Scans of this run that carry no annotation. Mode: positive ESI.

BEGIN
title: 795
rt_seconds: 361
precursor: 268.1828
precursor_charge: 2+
136.0618 : 1.000
119.0356 : 0.037
END

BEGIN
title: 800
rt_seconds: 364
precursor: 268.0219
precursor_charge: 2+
136.0618 : 1.000
119.0356 : 0.045
END

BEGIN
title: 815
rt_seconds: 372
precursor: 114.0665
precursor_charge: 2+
119.8600 : 0.029
114.0666 : 1.000
104.0818 : 0.034
101.6366 : 0.035
89.6736 : 0.030
86.0720 : 0.169
79.0549 : 0.036
74.7821 : 0.028
64.0185 : 0.038
52.0821 : 0.027
END

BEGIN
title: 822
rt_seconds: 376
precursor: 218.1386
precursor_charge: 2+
218.1385 : 0.643
215.3054 : 0.021
215.2792 : 0.024
159.0653 : 0.212
144.1025 : 0.025
85.0290 : 1.000
60.0815 : 0.156
57.0342 : 0.050
END

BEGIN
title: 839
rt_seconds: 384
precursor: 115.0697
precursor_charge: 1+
115.0705 : 1.000
111.0323 : 0.033
87.0753 : 0.146
87.0697 : 0.031
END

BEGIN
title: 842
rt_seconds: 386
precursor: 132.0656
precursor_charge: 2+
145.1284 : 0.194
116.7819 : 0.164
115.4064 : 0.174
90.0556 : 1.000
72.6200 : 0.169
END

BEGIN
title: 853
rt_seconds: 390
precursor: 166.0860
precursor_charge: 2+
149.0462 : 0.145
131.0494 : 0.030
124.0508 : 0.081
120.0811 : 1.000
103.0547 : 0.183
93.0705 : 0.037
END

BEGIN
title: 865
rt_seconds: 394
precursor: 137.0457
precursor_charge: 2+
137.0459 : 1.000
119.0356 : 0.081
117.5747 : 0.007
110.0354 : 0.094
94.0406 : 0.043
92.0250 : 0.009
88.2867 : 0.007
83.0244 : 0.007
82.0406 : 0.029
67.0298 : 0.010
58.2176 : 0.006
55.0299 : 0.019
END

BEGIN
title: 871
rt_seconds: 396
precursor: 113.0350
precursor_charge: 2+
127.4447 : 0.016
115.4038 : 0.016
113.0350 : 1.000
96.0086 : 0.329
95.0247 : 0.055
81.1436 : 0.015
79.2240 : 0.018
70.0295 : 0.503
68.0137 : 0.024
END

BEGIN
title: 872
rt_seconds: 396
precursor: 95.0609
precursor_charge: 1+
95.0610 : 1.000
80.5722 : 0.035
68.0502 : 0.438
54.0346 : 0.222
53.3480 : 0.034
51.2740 : 0.040
50.6613 : 0.036
END

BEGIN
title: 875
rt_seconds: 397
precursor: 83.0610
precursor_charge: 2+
83.0610 : 1.000
74.1952 : 0.537
69.1914 : 0.617
51.2182 : 0.544
END

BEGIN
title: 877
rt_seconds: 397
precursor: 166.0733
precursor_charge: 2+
166.0723 : 0.029
131.0493 : 0.029
120.0810 : 1.000
103.0547 : 0.172
93.0705 : 0.029
END

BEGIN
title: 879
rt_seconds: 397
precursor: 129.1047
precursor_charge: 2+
133.8434 : 0.020
129.1049 : 1.000
123.1215 : 0.017
111.0815 : 0.385
101.0694 : 0.043
100.0939 : 0.076
98.0782 : 0.047
89.6369 : 0.020
88.3564 : 0.018
84.6048 : 0.021
83.0603 : 0.021
70.2327 : 0.024
62.0096 : 0.017
57.0529 : 0.034
END

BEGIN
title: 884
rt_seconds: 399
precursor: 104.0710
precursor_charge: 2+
121.5776 : 0.291
104.0709 : 0.709
87.7353 : 0.249
86.0605 : 1.000
67.3422 : 0.237
57.4139 : 0.246
57.0343 : 0.601
50.7442 : 0.253
END

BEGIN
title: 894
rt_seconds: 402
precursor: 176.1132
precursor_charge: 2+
176.1136 : 0.076
140.0793 : 0.031
129.1048 : 1.000
111.0814 : 0.182
100.0938 : 0.033
98.0782 : 0.022
85.0750 : 0.023
END

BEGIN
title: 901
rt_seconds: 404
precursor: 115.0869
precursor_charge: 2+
133.8393 : 0.033
132.3975 : 0.026
129.5796 : 0.025
123.6949 : 0.029
115.0868 : 0.149
107.7653 : 0.025
97.0765 : 0.057
71.7935 : 0.025
70.9251 : 0.025
70.0659 : 1.000
56.5467 : 0.025
55.3256 : 0.024
52.6103 : 0.022
51.5999 : 0.022
END

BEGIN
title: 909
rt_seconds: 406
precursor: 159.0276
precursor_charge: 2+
159.0279 : 1.000
89.4187 : 0.014
70.0657 : 0.037
69.9973 : 0.011
69.9539 : 0.011
END

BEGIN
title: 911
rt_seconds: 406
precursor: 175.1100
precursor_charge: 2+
175.1103 : 0.083
139.0760 : 0.026
129.1050 : 0.082
128.1013 : 1.000
111.0814 : 0.037
110.0782 : 0.198
99.0904 : 0.034
72.0815 : 0.026
END

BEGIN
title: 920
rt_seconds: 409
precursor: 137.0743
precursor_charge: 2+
119.0355 : 0.939
110.0353 : 1.000
94.0406 : 0.545
92.0251 : 0.063
82.0406 : 0.282
67.0298 : 0.107
55.0299 : 0.232
END

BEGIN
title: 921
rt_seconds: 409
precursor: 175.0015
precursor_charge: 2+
139.0762 : 0.037
129.1049 : 0.084
128.1013 : 1.000
111.0816 : 0.026
110.0782 : 0.186
99.0907 : 0.026
97.0751 : 0.020
72.0815 : 0.022
END

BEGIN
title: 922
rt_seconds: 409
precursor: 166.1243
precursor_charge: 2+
131.0494 : 0.028
120.0810 : 1.000
103.0547 : 0.173
93.0705 : 0.027
79.0549 : 0.021
END

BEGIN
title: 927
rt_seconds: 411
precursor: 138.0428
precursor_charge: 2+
120.0396 : 1.000
111.0391 : 0.909
111.0323 : 0.128
110.0354 : 0.334
95.0438 : 0.536
95.0375 : 0.136
94.0406 : 0.180
93.0281 : 0.063
83.0439 : 0.206
83.0376 : 0.070
82.0406 : 0.179
67.0297 : 0.067
56.0332 : 0.121
55.0299 : 0.225
END

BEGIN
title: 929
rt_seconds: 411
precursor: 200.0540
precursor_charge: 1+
159.0279 : 1.000
END

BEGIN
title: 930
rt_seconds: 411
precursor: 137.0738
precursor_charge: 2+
119.0355 : 0.878
110.0353 : 1.000
94.0405 : 0.535
92.0249 : 0.069
82.0407 : 0.290
67.0298 : 0.095
55.0298 : 0.232
END

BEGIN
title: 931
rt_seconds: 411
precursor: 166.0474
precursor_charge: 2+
131.0494 : 0.028
120.0811 : 1.000
103.0547 : 0.185
93.0705 : 0.031
79.0549 : 0.022
END

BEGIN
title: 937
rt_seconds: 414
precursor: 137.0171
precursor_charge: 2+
119.0356 : 0.988
110.0353 : 1.000
94.0406 : 0.537
92.0249 : 0.074
82.0407 : 0.273
67.0298 : 0.106
55.0299 : 0.235
END

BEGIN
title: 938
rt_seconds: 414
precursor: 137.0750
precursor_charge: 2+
119.0356 : 1.000
110.0354 : 0.942
94.0406 : 0.534
92.0249 : 0.068
82.0407 : 0.263
67.0298 : 0.098
55.0299 : 0.222
END

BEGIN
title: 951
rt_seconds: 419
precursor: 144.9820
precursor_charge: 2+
144.9821 : 0.110
131.6427 : 0.034
121.9665 : 1.000
115.8047 : 0.031
103.9563 : 0.029
88.8141 : 0.031
63.3980 : 0.027
62.9298 : 0.614
62.6573 : 0.026
57.1549 : 0.031
56.5486 : 0.034
51.9119 : 0.027
END

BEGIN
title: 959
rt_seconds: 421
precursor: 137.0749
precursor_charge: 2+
119.0355 : 0.959
110.0353 : 1.000
94.0405 : 0.570
92.0246 : 0.072
82.0406 : 0.309
67.0298 : 0.117
55.0299 : 0.224
END

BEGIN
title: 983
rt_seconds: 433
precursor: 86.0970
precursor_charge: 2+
86.0973 : 1.000
52.8263 : 0.244
END

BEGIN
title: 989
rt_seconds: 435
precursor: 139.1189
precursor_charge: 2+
139.1189 : 0.037
122.0716 : 0.026
92.1109 : 1.000
81.0453 : 0.037
END

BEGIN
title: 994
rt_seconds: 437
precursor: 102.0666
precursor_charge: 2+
74.0971 : 1.000
62.6152 : 0.533
61.0405 : 0.845
57.0604 : 0.536
55.5983 : 0.662
END

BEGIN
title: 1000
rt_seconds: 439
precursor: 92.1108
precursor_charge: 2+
92.1110 : 1.000
56.0133 : 0.343
END

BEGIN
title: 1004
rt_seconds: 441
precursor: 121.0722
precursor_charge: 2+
125.1473 : 0.039
88.3564 : 0.037
80.5063 : 0.032
62.5307 : 0.031
61.0404 : 1.000
59.9376 : 0.037
END

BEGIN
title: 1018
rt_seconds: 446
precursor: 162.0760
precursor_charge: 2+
162.0764 : 0.129
145.0496 : 0.114
130.0502 : 0.365
116.0710 : 0.649
84.0451 : 1.000
56.0503 : 0.266
END

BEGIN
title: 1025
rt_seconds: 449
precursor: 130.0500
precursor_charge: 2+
130.0503 : 0.158
84.0451 : 1.000
56.0503 : 0.057
END

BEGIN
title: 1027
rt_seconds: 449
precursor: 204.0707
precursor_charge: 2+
145.0496 : 0.177
144.1021 : 0.025
85.0290 : 1.000
60.0815 : 0.188
57.0343 : 0.035
END

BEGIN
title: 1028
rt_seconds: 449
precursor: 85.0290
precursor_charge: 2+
87.0351 : 0.028
85.0291 : 1.000
75.1618 : 0.024
57.0343 : 0.154
51.7879 : 0.024
51.1351 : 0.027
50.4827 : 0.024
END

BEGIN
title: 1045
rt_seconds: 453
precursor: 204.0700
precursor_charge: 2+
145.0496 : 0.197
144.1022 : 0.029
85.0290 : 1.000
60.0815 : 0.199
57.0343 : 0.028
END

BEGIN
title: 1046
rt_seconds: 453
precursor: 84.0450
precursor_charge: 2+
94.2564 : 0.023
91.1649 : 0.031
84.0451 : 1.000
78.0518 : 0.023
77.5790 : 0.024
77.3563 : 0.025
71.2372 : 0.026
71.1207 : 0.025
69.8123 : 0.027
69.2860 : 0.024
56.0503 : 0.581
END

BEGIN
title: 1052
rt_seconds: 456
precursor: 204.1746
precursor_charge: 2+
145.0496 : 0.159
144.1020 : 0.023
85.0291 : 1.000
60.0816 : 0.185
57.0343 : 0.035
END

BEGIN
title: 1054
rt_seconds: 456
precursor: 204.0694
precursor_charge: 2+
145.0496 : 0.212
144.1021 : 0.029
85.0290 : 1.000
60.0815 : 0.217
57.0343 : 0.023
END

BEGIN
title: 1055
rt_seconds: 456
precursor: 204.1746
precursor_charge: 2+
145.0496 : 0.185
144.1019 : 0.029
85.0290 : 1.000
60.0815 : 0.191
57.0343 : 0.029
END

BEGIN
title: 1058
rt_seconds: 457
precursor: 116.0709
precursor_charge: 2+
116.0705 : 0.043
101.1346 : 0.030
96.5503 : 0.031
88.1047 : 0.031
84.0450 : 1.000
70.0657 : 0.060
56.0502 : 0.920
END

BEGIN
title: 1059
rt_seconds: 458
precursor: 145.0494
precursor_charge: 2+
145.0496 : 0.607
127.0388 : 0.086
121.9664 : 0.499
113.0234 : 0.127
99.0446 : 0.509
95.0133 : 0.396
85.0291 : 1.000
78.2674 : 0.073
71.0497 : 0.152
71.0137 : 0.059
62.9299 : 0.281
61.0291 : 0.084
59.0498 : 0.052
57.0342 : 0.052
END

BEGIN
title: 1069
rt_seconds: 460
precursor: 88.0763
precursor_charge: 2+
88.0764 : 1.000
70.0659 : 0.366
END

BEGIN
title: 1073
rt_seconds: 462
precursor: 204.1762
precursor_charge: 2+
145.0496 : 0.195
144.1019 : 0.028
85.0291 : 1.000
60.0816 : 0.199
57.0343 : 0.026
END

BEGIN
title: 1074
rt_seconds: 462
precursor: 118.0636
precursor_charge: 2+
59.0737 : 0.850
58.0659 : 1.000
END

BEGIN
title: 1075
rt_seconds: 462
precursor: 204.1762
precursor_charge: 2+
145.0496 : 0.194
144.1017 : 0.024
85.0291 : 1.000
60.0816 : 0.206
57.0343 : 0.027
END

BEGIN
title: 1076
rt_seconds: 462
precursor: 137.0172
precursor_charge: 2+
119.0355 : 0.747
110.0353 : 1.000
94.0406 : 0.482
92.0250 : 0.062
82.0407 : 0.284
67.0297 : 0.090
55.0299 : 0.250
END

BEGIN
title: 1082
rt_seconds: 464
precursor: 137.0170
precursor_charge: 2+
119.0355 : 0.773
110.0353 : 1.000
94.0405 : 0.464
92.0250 : 0.060
82.0407 : 0.269
67.0298 : 0.094
55.0298 : 0.235
END

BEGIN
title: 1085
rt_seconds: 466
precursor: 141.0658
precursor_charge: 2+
141.0659 : 0.203
133.8428 : 0.023
123.0556 : 1.000
95.0610 : 0.247
81.0454 : 0.577
68.0499 : 0.032
END

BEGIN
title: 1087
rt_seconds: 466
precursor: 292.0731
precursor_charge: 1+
292.0727 : 0.655
226.1788 : 0.030
215.7680 : 0.194
160.0319 : 0.899
159.0278 : 1.000
158.0960 : 0.028
157.0739 : 0.037
END

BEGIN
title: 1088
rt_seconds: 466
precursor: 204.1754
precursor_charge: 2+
145.0496 : 0.196
144.1021 : 0.022
85.0290 : 1.000
60.0815 : 0.201
57.0343 : 0.028
END

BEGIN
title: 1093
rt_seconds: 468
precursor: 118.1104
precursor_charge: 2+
59.0737 : 0.843
58.0659 : 1.000
END

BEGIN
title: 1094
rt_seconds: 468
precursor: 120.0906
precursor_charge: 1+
120.0911 : 1.000
61.0803 : 0.019
60.0769 : 0.042
60.0725 : 0.022
59.0736 : 0.234
59.0692 : 0.049
58.0659 : 0.282
END

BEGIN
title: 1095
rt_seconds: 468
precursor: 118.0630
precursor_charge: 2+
59.0737 : 0.828
58.0659 : 1.000
END

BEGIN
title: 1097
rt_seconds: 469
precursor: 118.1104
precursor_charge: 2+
59.0737 : 0.919
58.0659 : 1.000
END

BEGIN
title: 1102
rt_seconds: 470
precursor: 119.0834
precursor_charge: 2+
60.0771 : 0.908
59.0737 : 0.551
59.0693 : 1.000
58.0659 : 0.723
END

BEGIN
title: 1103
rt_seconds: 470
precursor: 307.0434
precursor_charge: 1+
307.0444 : 1.000
303.3146 : 0.035
283.3438 : 0.031
175.0016 : 0.211
END

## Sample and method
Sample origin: Mus musculus
Instrument: Thermo Q Exactive HF hybrid Orbitrap
Preparation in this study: Retinas (six pooled per replicate) bead-homogenized, extracted with 80% methanol, dried, reconstituted in water; HILIC (SeQuant ZIC-pHILIC) LC-MS/MS on Q Exactive HF Orbitrap.
Health: hyperglycemia-associated retinopathy (phase I ROP model)
Strain: C57BL/6J
Time: postnatal day 10
Material: Retina
Treatment: streptozotocin 50 mg/kg/day i.p. P1-P9
Extract: 80% methanol
Method: HILIC; SeQuant ZIC-pHILIC (150 x 2.1mm, 5um)
Study: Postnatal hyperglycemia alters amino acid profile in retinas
